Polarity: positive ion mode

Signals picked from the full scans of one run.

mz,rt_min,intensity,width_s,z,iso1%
669.163,4.65,2.4e3,3,1,34
593.149,4.65,1.2e2,4,-,-
503.189,4.66,1.1e2,3,-,-
147.044,4.68,6.2e1,3,-,-
463.122,4.72,4.6e2,4,-,-
449.105,4.73,1.1e3,3,1,26
128.952,4.74,4.8e1,9,-,-
339.077,4.75,8.2e1,4,-,-
577.152,4.80,4.6e1,9,-,-
130.969,4.82,5.2e1,11,-,-
801.219,4.84,7.2e3,4,1,45
678.094,4.84,5.4e1,3,-,-
428.072,4.85,5.5e1,4,-,-
741.199,4.85,1.2e3,3,1,38
855.131,4.85,9.3e1,2,-,-
1655.343,4.85,4.6e1,4,-,-
177.054,4.86,6.2e1,5,1,12
793.182,4.87,4.6e1,5,-,-
797.668,4.87,4.5e1,4,-,-
771.205,4.88,7.9e3,3,1,36
825.127,4.88,1.2e2,3,-,-
655.182,4.90,2.5e2,5,1,23
655.188,4.91,2.5e2,4,1,23
130.966,4.91,6.3e1,6,-,-
128.951,4.93,5.1e1,3,-,-
845.178,4.96,4.5e1,2,-,-
579.169,4.96,1.5e2,3,-,-
700.193,5.00,4.6e1,5,-,-
639.190,5.03,8.9e2,3,1,28
128.954,5.03,4.6e1,7,-,-
609.181,5.06,2.9e2,3,1,34
128.951,5.08,4.9e1,4,-,-
141.964,5.08,4.8e1,5,-,-
577.153,5.09,4.0e2,4,1,30
625.174,5.11,2.6e2,3,-,-
317.034,5.12,8.6e1,2,-,-
741.199,5.12,1.5e2,4,1,43
569.189,5.12,4.9e1,4,-,-
595.165,5.13,1.1e2,3,1,38
787.214,5.14,6.3e1,5,1,40
801.213,5.15,1.6e2,3,-,-
158.962,5.15,1.4e2,63,-,-
802.234,5.15,6.6e1,4,-,-
128.954,5.15,5.3e1,6,-,-
771.210,5.16,2.4e2,4,1,35
433.113,5.20,1.4e2,3,-,-
130.968,5.20,6.4e1,21,-,-
353.088,5.23,2.3e2,3,-,-
859.188,5.26,4.3e2,4,1,45
829.174,5.28,8.4e1,4,1,31
588.076,5.29,8.1e1,5,1,49
494.131,5.29,1.5e3,4,-,-
985.257,5.29,9.8e2,3,1,55
495.141,5.29,4.2e2,4,1,23
492.117,5.29,9.1e1,5,-,-
1040.179,5.29,5.3e1,3,-,-
757.194,5.29,4.6e1,3,-,-
1531.294,5.29,4.5e1,3,-,-
1038.172,5.30,1.4e2,4,-,-
592.057,5.30,6.9e1,3,1,31
955.247,5.31,9.7e1,2,-,-
463.122,5.32,8.0e2,4,1,26
214.178,5.33,4.0e2,3,-,-
215.185,5.33,6.3e1,4,-,-
845.212,5.34,1.4e2,4,1,51
130.966,5.41,6.3e1,11,-,-
111.019,5.43,5.4e1,40,-,-
659.201,5.46,8.1e1,4,-,-
831.228,5.50,1.2e2,4,-,-
130.968,5.50,6.1e1,6,-,-
493.134,5.51,2.4e2,4,1,27
141.959,5.51,4.4e1,28,-,-
714.214,5.52,4.7e1,4,-,-
771.226,5.52,4.6e1,5,-,-
689.205,5.53,4.6e2,4,1,40
719.213,5.53,8.3e1,5,-,-
659.195,5.63,1.4e2,3,-,-
719.224,5.64,6.7e1,4,1,35
801.222,5.67,1.4e2,4,1,49
689.206,5.71,5.3e2,4,1,36
771.207,5.73,7.0e1,4,-,-
130.965,5.83,5.9e1,4,-,-
141.959,5.89,4.5e1,6,-,-
128.953,5.94,5.5e1,52,-,-
141.960,6.01,4.4e1,4,-,-
186.959,6.12,5.1e1,54,-,-
113.966,6.17,6.9e1,4,1,15
113.965,6.19,6.9e1,135,1,15
186.956,6.19,5.0e1,8,-,-
128.954,6.34,5.2e1,13,-,-
186.961,6.38,5.1e1,5,-,-
186.958,6.62,5.9e1,29,-,-
141.964,6.75,4.4e1,6,-,-
186.961,7.00,5.9e1,14,-,-
141.961,7.01,4.3e1,6,-,-
331.082,7.05,3.2e2,5,1,23
128.954,7.06,5.7e1,12,-,-
527.156,7.09,1.5e2,6,-,-
275.200,7.14,4.7e2,5,-,-
293.212,7.14,3.5e2,4,1,21
